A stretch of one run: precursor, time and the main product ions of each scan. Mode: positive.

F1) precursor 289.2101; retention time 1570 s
x: [271.1803,159.2065,272.2113,177.1607,253.2941,191.2468,198.0838,107.1266,221.1266,175.1606,187.1776,139.0732,133.1676,243.1869,233.1773,219.2256,261.3127,202.1624,229.0371,129.0304,166.1889,251.1962,183.2335,285.1696,131.1094,121.1413]
ab: [100,39,33,33,33,28,27,23,18,15,15,14,13,12,11,11,10,10,9,9,8,7,6,6,5,5]

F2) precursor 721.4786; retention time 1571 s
x: [595.3378,469.1970,721.4782,343.0560,375.1522,519.3013]
ab: [100,80,56,32,4,4]

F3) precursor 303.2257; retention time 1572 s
x: [285.2204,233.1659,257.2839,107.0237,271.2970,175.1815,247.1531,207.0919,197.1377,134.9949,123.1072,97.1264,199.0490,88.0924,179.0690,287.0409,245.1831,187.0954,132.0279,178.1876,276.2872,241.2029,172.8836,159.0866,299.1728,185.0002,147.1652]
ab: [100,30,18,18,16,15,15,14,14,11,11,10,9,8,7,7,7,7,7,6,6,6,5,5,4,4,4]

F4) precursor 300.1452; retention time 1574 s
x: [283.1375,282.2110,240.1399,200.1638,256.2158,281.2007,147.1479,268.0729,221.0861,258.2042,296.1953,163.1983,225.2836,255.2162,228.1924,227.1138,208.1332,199.1750]
ab: [100,56,27,14,11,11,9,8,6,6,6,5,5,5,4,4,4,4]

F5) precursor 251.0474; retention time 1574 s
x: [233.2029,191.1180,134.0626,209.1138,119.1176,132.1224,175.1340,149.1562,179.2234,234.1458,117.0935,121.0312,177.0542,193.1741,217.1369,125.1031,153.0854,183.0824]
ab: [100,29,25,24,22,17,13,12,11,9,8,8,8,6,6,6,6,5]

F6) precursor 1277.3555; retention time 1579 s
x: [355.0514,429.1373,356.0363,431.0406,340.9981,281.0590,357.0642,430.1104,503.1861,504.1237,341.9669,282.1244,505.0658,415.1973,325.0205,327.0038,343.0104,283.0718,502.5275,295.1129,578.2077,325.9724,1243.0160,369.1187,265.0645,1038.6128]
ab: [100,73,45,40,36,34,32,32,29,21,16,15,14,11,11,9,8,7,6,6,6,6,5,5,4,4]

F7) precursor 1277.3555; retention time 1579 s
x: [355.0479,429.0457,281.0749,502.9901,504.0214,430.1841,356.0659,341.0535,325.0597,342.0133,369.0262,327.1528,282.0427,326.0148,328.0775,416.1056,575.5413,295.0794,265.0257,415.0477,266.9722,299.1068]
ab: [100,84,52,51,41,38,37,31,18,14,14,11,10,9,8,8,7,7,6,5,5,4]

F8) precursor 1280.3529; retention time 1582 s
x: [355.0135,431.0577,429.0746,429.9066,355.9655,357.0186,505.1577,342.9671,504.1873,281.1020,1109.7930,282.9686,300.0190,432.9099,463.1497,432.0677,506.0244,326.8096,340.9527,282.0097,359.1021,369.0684,942.5651,1245.1412,1158.2349,342.1605,1028.1941,324.8465,576.7047,1261.9192,648.4686,1220.7581,266.9439,503.5488,370.1751,297.0461]
ab: [100,84,82,79,75,60,44,40,39,37,35,26,26,25,25,25,24,23,23,23,20,16,16,16,15,12,11,10,10,10,10,10,10,9,9,8]

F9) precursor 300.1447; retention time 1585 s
x: [283.1646,282.2522,239.9623,281.3073,258.2415,168.1314,225.1513,159.1824,226.2309,239.1836,111.0774,198.9536,243.0985,199.9938,117.0667,151.1452,148.0818,93.0477,80.9016,267.9729,170.2074,264.2975]
ab: [100,76,38,17,14,12,12,12,12,10,10,9,9,9,7,7,5,5,5,5,4,4]

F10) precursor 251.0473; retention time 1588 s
x: [132.0902,133.1471,233.2758,134.1170,175.1330,118.9149,195.2271,236.1749,117.0437,234.0900,205.2303,169.1915,193.0721,123.1461,173.1765,189.1071,143.1367,149.0015,213.9373]
ab: [100,79,72,50,21,19,19,10,10,8,8,8,7,6,5,5,5,5,5]

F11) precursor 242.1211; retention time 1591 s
x: [182.1225,200.2199,225.1966,183.1942,224.1763,159.0842,200.8932,153.9906,153.1808,207.2459,210.1060,208.2163]
ab: [100,79,55,53,44,38,30,21,17,15,7,7]

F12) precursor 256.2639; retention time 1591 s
x: [238.2036,239.1634,221.1883,220.1717,161.9535,193.8401,226.9872,196.2075,214.2118,215.0500,197.0266,97.0063,160.2048,144.0753,129.9848,228.2001,154.0347]
ab: [100,82,48,40,36,29,27,24,19,18,17,16,13,13,7,6,6]

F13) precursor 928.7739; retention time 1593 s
x: [911.9012,910.7744,644.6964,513.5348,919.0678,524.5609,478.3853,519.5079,662.5972,641.4747,315.8383,745.8531,568.2275,743.8640,448.3521,590.6359,676.5402,795.7032,736.6821,839.6311,615.2391,247.2044,618.6224,459.4135,898.5225,355.1739,203.0224,422.0519,798.0278,450.1887,822.6835,893.7457,673.6135,269.1690,709.6367,534.4088]
ab: [100,76,43,29,27,25,17,16,16,15,13,12,12,11,11,11,11,11,10,10,10,10,10,9,9,9,8,8,8,7,7,7,6,6,6,6]

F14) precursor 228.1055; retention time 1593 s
x: [186.9589,211.1194,210.1508,193.2194,182.1238,168.1198,185.7867,175.0963,167.1836]
ab: [100,52,25,21,18,15,7,6,6]

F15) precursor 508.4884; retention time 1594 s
x: [508.4886,259.3131,324.3521,196.0135,270.2893,172.9318,128.0947,219.9180,92.9056]
ab: [100,1,1,1,1,1,1,1,1]

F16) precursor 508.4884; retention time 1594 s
x: [491.4235,367.3238,449.2434,304.8618,415.3018,247.0220,490.2318,381.7992,255.0516]
ab: [100,75,56,56,54,48,47,44,34]

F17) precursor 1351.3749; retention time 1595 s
x: [429.0239,354.9585,430.0307,341.0392,503.1350,430.9626,356.0526,357.0286,505.0976,504.0887,280.9327,341.9384,324.9643,326.9112,415.0010,343.0718,281.8466,363.1857,579.0457,1318.5713]
ab: [100,83,48,47,31,28,27,26,24,23,21,18,16,15,11,10,10,6,5,5]

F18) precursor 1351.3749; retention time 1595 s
x: [429.0229,354.9890,430.0508,503.1740,356.0188,341.0193,281.0226,504.1602,342.0335,281.9733,324.9904,327.0109,369.1386,415.0995,577.1426,576.4612,1092.5115]
ab: [100,77,71,49,42,41,29,27,16,15,12,8,8,6,5,4,4]

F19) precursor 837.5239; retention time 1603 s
x: [463.3621,445.4256,339.9283,819.9132,778.5614,837.5284,820.6154]
ab: [100,53,23,6,6,5,4]

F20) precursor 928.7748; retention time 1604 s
x: [911.8688,910.6946,646.7165,504.3703,839.7253,745.6562,397.2899,463.4434,893.1749,676.4835,869.8843,664.6372,665.2723,675.5810,261.1102,627.6723,836.6938,314.8002,379.1476,566.4964,674.9540,597.3506,230.0479,550.4857,541.3551,263.2026,447.3264,922.9117,519.4916,600.7770,522.2908,223.0481,802.9616,640.4150,803.7272,524.2250]
ab: [100,50,27,24,23,21,19,18,17,16,16,15,11,11,11,10,10,10,10,9,9,9,8,8,8,8,8,7,6,6,6,6,5,5,5,5]

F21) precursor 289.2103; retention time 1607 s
x: [271.2390,229.1558,214.9268,139.1716,262.2018,197.1649,211.1185,260.9609,282.9122,191.2418,219.0685,165.1950,230.1289,107.0386,154.1755,148.9635]
ab: [100,54,20,19,18,18,17,15,14,14,14,11,8,7,5,5]

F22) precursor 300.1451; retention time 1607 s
x: [283.3193,282.1179,225.2632,244.1635,266.2094,280.8914,194.2343,250.2300,240.9691,239.2522,178.1872,220.1874,212.1971,169.9886,228.2178,211.0933,145.0003]
ab: [100,91,61,34,24,23,21,19,18,17,13,12,11,10,9,7,6]

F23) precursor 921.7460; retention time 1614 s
x: [904.8188,547.5155,624.2492,650.6685,604.7392,574.6904,575.8016,623.1185,602.7094,903.5401,886.7509,266.1886,657.5898,600.4981,339.2065,513.2770,603.6438,548.7618,612.6995,649.8207,788.8195,795.0051,328.1810,645.6252,707.7597,764.7637,781.6122,433.2501,647.6385,221.1357,801.0574]
ab: [100,47,41,32,27,25,24,17,17,16,11,10,9,7,7,7,7,7,6,6,6,6,6,6,5,5,5,5,5,4,4]

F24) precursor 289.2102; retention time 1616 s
x: [271.2803,174.9895,229.1653,230.1417,164.1081,233.2478,282.1850,245.1018,185.1072,131.0047,272.3357,220.9929,247.1844,231.1223,261.2343,186.1923,161.1320,183.2244,191.0845,157.0779,87.1115]
ab: [100,43,20,19,18,17,16,16,16,15,14,14,11,10,9,8,8,7,6,5,5]

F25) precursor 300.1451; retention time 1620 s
x: [283.2209,282.2494,106.0973,247.1181,240.3025,258.1866,263.3127,241.0568,185.1485,243.2565,174.0235,170.0847,254.2894,284.0152,199.1391]
ab: [100,77,17,12,12,11,9,8,7,7,5,5,5,5,4]

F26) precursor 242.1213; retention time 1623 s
x: [224.1273,225.1695,200.0867,182.1149,138.1517,194.9763,127.0674,126.1628,236.9323,128.0892,154.1884,99.0773,197.1066]
ab: [100,87,84,59,17,13,11,10,9,7,6,5,4]

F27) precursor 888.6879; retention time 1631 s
x: [183.9567,747.7856,871.6662,870.9159,571.4022,737.6038,703.8235,647.4536,271.1742,265.2252,415.2544,603.6771,591.5017,463.6867,317.1689,869.0928,245.1961,405.3379,247.1656,748.8771,585.7162]
ab: [100,66,23,14,10,10,8,7,6,6,6,6,5,5,5,5,5,5,4,4,4]

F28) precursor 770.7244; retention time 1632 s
x: [497.3585,551.4323,753.5892,469.3264,752.9162]
ab: [100,13,11,8,7]

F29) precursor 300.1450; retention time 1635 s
x: [283.2929,264.2017,265.2665,82.9827,194.0960,155.1724,200.2338,255.2318,225.2027,102.0671,254.2820,212.1937,272.2763,153.1919]
ab: [100,28,19,13,9,8,8,8,6,6,5,5,4,4]

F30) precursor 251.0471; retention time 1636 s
x: [233.2015,132.1374,134.1395,119.0500,167.1311,190.9470,195.1713,181.1488,71.0955,208.7736,171.2167,123.0669,137.1773,192.8554,221.0645,117.1477,138.0460,203.8540,129.0465]
ab: [100,92,84,52,26,17,15,11,10,9,9,8,7,7,7,6,6,5,4]

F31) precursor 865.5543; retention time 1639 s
x: [473.5607,490.7625,848.4652,340.0773,508.6691,319.1053,192.0400,276.0496,275.3359,556.6697,597.3701]
ab: [100,22,17,12,7,5,5,5,5,5,4]

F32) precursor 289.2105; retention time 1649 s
x: [271.2268,88.1156,230.2244,205.1944,175.1496,197.0006,131.1160,219.0907,229.0203,123.1091,258.9959,253.1502,243.7361,250.9333,217.2107,198.9617,155.1458,173.1963,272.3086,171.1900,151.9485,157.0988]
ab: [100,60,40,27,22,19,19,18,16,14,14,10,9,9,9,8,8,8,6,4,4,4]

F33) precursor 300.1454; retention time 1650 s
x: [283.2357,282.2517,240.1070,264.2180,185.0198,281.2670,83.9917,200.1391,123.1023,236.9854,106.0869,258.0313]
ab: [100,29,20,11,8,7,6,6,5,5,5,4]

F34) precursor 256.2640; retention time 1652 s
x: [239.2073,196.0131,202.2541,221.0441,193.9800,149.1021,156.0770,125.1597,109.1349,136.8745,162.0369,129.1318,129.9841,203.2417,102.0942,228.2287,186.2061,100.0175]
ab: [100,92,53,47,39,27,26,21,18,17,17,14,14,14,9,9,8,5]

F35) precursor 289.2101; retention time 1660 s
x: [271.1618,229.0484,272.2660,233.2071,145.1176,211.1823,175.1401,254.1153,199.2310,284.1321,178.1657,227.2739,207.2385,231.1687,155.0236,230.0244,253.2560,156.1205,195.0292,128.9696,215.9981]
ab: [100,90,34,30,29,28,28,22,20,19,17,17,17,17,16,14,13,12,12,5,4]

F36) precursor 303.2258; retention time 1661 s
x: [285.1408,286.0646,163.1877,267.2135,257.2038,269.1755,97.0820,243.2804,235.0869,245.1388,250.8932,219.1944,197.0943,133.0938,199.2189,187.2255,233.1888,275.1361,88.0701,276.1134,191.0911,201.2407,179.0070,287.9653,268.2923,207.0202,181.0323,102.0768,107.0196,86.0408,260.9436]
ab: [100,30,28,28,23,19,18,13,13,12,12,12,11,11,10,9,9,9,9,8,8,8,7,7,6,6,6,5,5,4,4]

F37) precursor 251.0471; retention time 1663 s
x: [233.1521,133.1521,134.1615,119.0912,149.1000,148.1094,234.0936,192.1711,174.9365,194.1935,89.1221,205.1669,125.1554]
ab: [100,89,66,27,15,13,10,9,9,8,7,5,5]

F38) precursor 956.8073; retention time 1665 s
x: [674.6789,626.6713,625.7833,673.7512,658.5845,275.1878,627.6416,702.5112,302.2670,261.2712,940.4233,705.7376,497.3620,623.6470,366.3436,553.6432,609.6631,381.3395,572.4063,251.2378,387.2951,505.4419,646.5899,598.7065,229.2213]
ab: [100,42,29,25,18,17,16,16,13,12,12,12,11,9,9,9,8,8,7,7,6,6,6,5,5]

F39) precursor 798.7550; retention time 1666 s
x: [525.4974,497.5475,781.5833,579.6212,469.5594,578.7824,595.4327,553.5131]
ab: [100,60,22,18,7,7,6,6]

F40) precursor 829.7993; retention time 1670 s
x: [523.7927,570.6478,571.2725,569.8992,812.7433]
ab: [100,76,50,18,8]

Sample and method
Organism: Homo sapiens
Instrument: LTQ Orbitrap Velos
This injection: strain: HEK293T-ACE2; treatment: mock infection; material: cells
Dataset: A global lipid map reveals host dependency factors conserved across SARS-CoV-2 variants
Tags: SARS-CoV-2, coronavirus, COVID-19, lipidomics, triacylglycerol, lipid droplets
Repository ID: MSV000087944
